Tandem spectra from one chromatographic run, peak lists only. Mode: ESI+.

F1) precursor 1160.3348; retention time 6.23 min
peak_mz;intensity
184.0719;9
721.4669;12
758.5648;49
759.5624;10
780.5481;100
781.5552;31
782.5618;33
783.5650;7
804.5540;36
1160.3257;50

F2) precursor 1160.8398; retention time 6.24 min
peak_mz;intensity
184.0725;10
758.5676;52
758.6012;13
759.5683;21
780.5509;100
781.5547;32
782.5649;43
804.5456;31
805.5477;16
1160.8425;79

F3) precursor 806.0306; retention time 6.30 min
peak_mz;intensity
146.9817;5
184.0740;89
185.0768;6
601.5171;11
623.5009;53
747.4921;60
784.5856;68
785.5887;100
786.5955;43

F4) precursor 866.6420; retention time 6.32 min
peak_mz;intensity
184.0742;12
808.5844;100
866.6361;27

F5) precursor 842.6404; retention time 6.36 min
peak_mz;intensity
184.0737;13
784.5853;100
842.6346;22

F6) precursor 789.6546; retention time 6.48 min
peak_mz;intensity
146.9822;4
184.0732;28
604.5364;6
606.4937;17
729.4781;9
730.4822;100
731.6058;68
772.5834;6

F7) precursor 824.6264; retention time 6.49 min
peak_mz;intensity
184.0725;21
766.5732;100

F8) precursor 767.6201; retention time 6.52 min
peak_mz;intensity
184.0737;100
185.0767;17
626.5225;58

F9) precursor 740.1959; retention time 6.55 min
peak_mz;intensity
184.0740;8
313.2788;12
557.5151;5
599.5015;100

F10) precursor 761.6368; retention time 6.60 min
peak_mz;intensity
86.0981;4
125.0001;11
184.0727;100
184.9616;5
185.0750;41
759.1593;15

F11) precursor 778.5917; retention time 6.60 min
peak_mz;intensity
184.0716;20
386.2663;10
388.2925;11
579.5318;100
593.5460;32
609.5400;10
650.4520;14
760.5657;11
760.6039;11
761.5865;84

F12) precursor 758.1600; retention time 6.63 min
peak_mz;intensity
184.0736;100
185.0761;6

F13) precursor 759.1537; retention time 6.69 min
peak_mz;intensity
184.0735;100
185.0760;15

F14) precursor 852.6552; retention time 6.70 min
peak_mz;intensity
184.0732;13
794.6061;100
852.6539;20

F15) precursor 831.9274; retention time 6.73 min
peak_mz;intensity
184.0734;57
648.5834;7
649.5103;18
744.5784;6
772.5659;8
773.5198;14
786.6099;11
810.6013;100
811.6021;95
812.6150;17

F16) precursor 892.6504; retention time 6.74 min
peak_mz;intensity
184.0735;11
506.3550;7
526.3300;9
792.6017;6
810.5752;7
832.5391;4
832.5731;5
834.5984;100

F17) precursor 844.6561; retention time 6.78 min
peak_mz;intensity
184.0736;14
786.6005;100
844.6466;28

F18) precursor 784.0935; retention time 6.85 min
peak_mz;intensity
184.0731;100
185.0761;9

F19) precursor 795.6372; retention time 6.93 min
peak_mz;intensity
184.0740;89
185.0768;13
653.5510;6
654.5539;100

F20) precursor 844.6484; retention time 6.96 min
peak_mz;intensity
184.0738;14
786.6004;100

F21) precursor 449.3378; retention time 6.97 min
peak_mz;intensity
59.0643;54
88.1166;2
366.1996;10
407.3837;20
449.3417;100

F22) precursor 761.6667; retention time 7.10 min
peak_mz;intensity
184.0732;100
185.0765;33
186.0782;11
743.6326;6

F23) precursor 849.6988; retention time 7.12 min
peak_mz;intensity
184.0731;18
762.5984;100

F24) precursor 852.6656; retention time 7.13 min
peak_mz;intensity
184.0736;15
765.6159;9
794.6022;100

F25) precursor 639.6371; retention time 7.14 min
peak_mz;intensity
88.1131;48
264.2665;5
534.5294;30
552.5341;12
552.5549;2
622.2847;8
622.3187;5
622.3585;3
637.6035;4
639.6332;100

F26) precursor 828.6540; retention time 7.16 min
peak_mz;intensity
184.0731;23
645.4802;5
769.4972;4
770.5965;88
796.6212;23
810.6738;14
818.5999;12
818.6515;4
828.6445;100

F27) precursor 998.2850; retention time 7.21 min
peak_mz;intensity
267.0012;4
281.0500;6
341.0147;7
355.0725;20
371.1012;18
429.0878;15
445.1230;14
503.1143;5
963.2499;9
998.2917;100

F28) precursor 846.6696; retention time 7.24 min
peak_mz;intensity
184.0734;23
788.6147;100

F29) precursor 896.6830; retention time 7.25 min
peak_mz;intensity
184.0729;13
811.6001;17
838.6282;100

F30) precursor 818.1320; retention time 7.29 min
peak_mz;intensity
184.0733;52
185.0759;15
634.6123;9
656.6147;10
677.5462;12
758.5956;8
759.5367;14
760.5800;8
788.6008;8
818.1313;100

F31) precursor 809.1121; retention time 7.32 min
peak_mz;intensity
184.0748;63
625.5613;27
626.5873;29
748.5590;22
749.5665;100
750.5698;60
784.5869;61
785.6558;25
796.6357;27
809.1200;42

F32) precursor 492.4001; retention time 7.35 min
peak_mz;intensity
101.1111;7
102.1288;100
251.0500;4
307.1105;11
363.1661;16
369.0140;8
419.2279;20
475.2974;43
492.4064;60

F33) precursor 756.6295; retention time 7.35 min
peak_mz;intensity
236.2370;12
264.2689;15
558.5576;14
576.5710;49
594.5850;5
615.5646;8
738.6249;100
756.6275;64

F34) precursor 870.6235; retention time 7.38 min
peak_mz;intensity
184.0725;9
687.5678;4
811.5642;15
812.6422;61
870.6315;100

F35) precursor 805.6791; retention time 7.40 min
peak_mz;intensity
184.0734;18
622.6134;1
746.6043;3
747.6087;5
795.6331;2
796.6420;1
805.6745;100

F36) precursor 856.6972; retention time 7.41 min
peak_mz;intensity
184.0730;12
796.6411;19
798.6372;100

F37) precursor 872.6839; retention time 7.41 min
peak_mz;intensity
184.0736;11
814.6310;100

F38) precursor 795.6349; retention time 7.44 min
peak_mz;intensity
612.5671;11
736.5583;23
795.6305;100

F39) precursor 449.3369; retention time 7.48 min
peak_mz;intensity
59.0629;74
162.9477;3
410.3067;10
419.3132;46
449.3387;100

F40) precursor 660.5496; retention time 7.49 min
peak_mz;intensity
289.2488;5
337.2731;37
339.2894;37
361.2734;7
363.2724;5
363.2965;12
365.2980;6
625.5222;47
643.5190;29
660.5568;100

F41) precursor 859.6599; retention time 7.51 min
peak_mz;intensity
184.0731;17
772.6240;20
800.6730;11
801.6743;100
821.6479;8
829.6382;8

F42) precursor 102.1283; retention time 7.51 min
peak_mz;intensity
58.0678;6
60.0480;41
60.0846;31
74.0983;3
102.1297;100

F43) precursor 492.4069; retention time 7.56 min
peak_mz;intensity
102.1285;100
167.0313;4
251.0541;4
307.1118;7
363.1737;19
391.2891;11
419.2334;8
457.1686;4
475.2897;18
492.4041;62

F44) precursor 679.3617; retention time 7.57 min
peak_mz;intensity
59.0623;11
495.2546;9
663.4698;10
679.3522;100

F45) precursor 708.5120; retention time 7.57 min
peak_mz;intensity
439.2030;3
495.2665;14
551.3241;21
607.3884;31
663.4522;63
667.2363;3
708.5110;100

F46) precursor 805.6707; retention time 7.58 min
peak_mz;intensity
143.1545;100
184.0719;17
385.2793;5
386.2794;5
625.6212;10
641.6279;11
643.6442;10
664.5555;7
788.6697;5
805.6619;93

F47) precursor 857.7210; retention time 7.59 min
peak_mz;intensity
184.0730;21
754.5486;4
799.6648;100
857.7097;50

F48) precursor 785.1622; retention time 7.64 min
peak_mz;intensity
146.9881;6
184.0727;100

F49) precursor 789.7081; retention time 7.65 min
peak_mz;intensity
184.0735;100
185.0768;39
186.0779;15
771.6674;9

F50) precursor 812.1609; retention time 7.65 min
peak_mz;intensity
184.0728;51
652.5989;11
750.5848;15
751.5781;13
776.5877;10
787.6721;56
788.6725;48
809.6493;100
810.6558;66
812.1649;31

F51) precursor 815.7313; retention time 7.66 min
peak_mz;intensity
184.0734;100
185.0766;41
186.0781;15
797.6823;11
813.0839;4

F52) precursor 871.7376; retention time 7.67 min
peak_mz;intensity
184.0736;17
813.6866;100
871.7402;15

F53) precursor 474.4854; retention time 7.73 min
peak_mz;intensity
89.0612;20
107.0693;38
275.2534;35
289.2780;34
343.1901;18
414.3185;23
426.3160;12
457.4531;11
472.7818;11
474.4877;100

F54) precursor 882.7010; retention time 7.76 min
peak_mz;intensity
184.0734;11
824.6528;100
882.6956;39

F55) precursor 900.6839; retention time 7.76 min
peak_mz;intensity
184.0735;14
813.6838;29
841.5900;1
842.6655;5
900.6802;100

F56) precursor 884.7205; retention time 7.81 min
peak_mz;intensity
184.0732;10
824.6710;10
826.6686;100
884.7142;34

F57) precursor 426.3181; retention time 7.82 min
peak_mz;intensity
100.1128;2
162.9472;11
184.0766;3
222.0187;7
262.2540;10
264.2731;2
376.3951;2
409.3065;2
417.3122;17
426.3204;100

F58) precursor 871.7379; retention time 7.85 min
peak_mz;intensity
184.0738;15
766.6547;4
813.6849;100
871.7501;45

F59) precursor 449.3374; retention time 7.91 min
peak_mz;intensity
59.0633;67
411.3158;5
420.3188;20
449.3373;100

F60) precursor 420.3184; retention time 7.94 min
peak_mz;intensity
129.0191;5
162.9446;9
217.0371;5
222.0169;13
313.0125;17
325.0383;16
361.2215;10
405.3137;5
411.3134;25
420.3191;100

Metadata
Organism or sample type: Homo sapiens
Treatment: peak exercise
Clinical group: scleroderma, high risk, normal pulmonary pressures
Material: plasma
Method: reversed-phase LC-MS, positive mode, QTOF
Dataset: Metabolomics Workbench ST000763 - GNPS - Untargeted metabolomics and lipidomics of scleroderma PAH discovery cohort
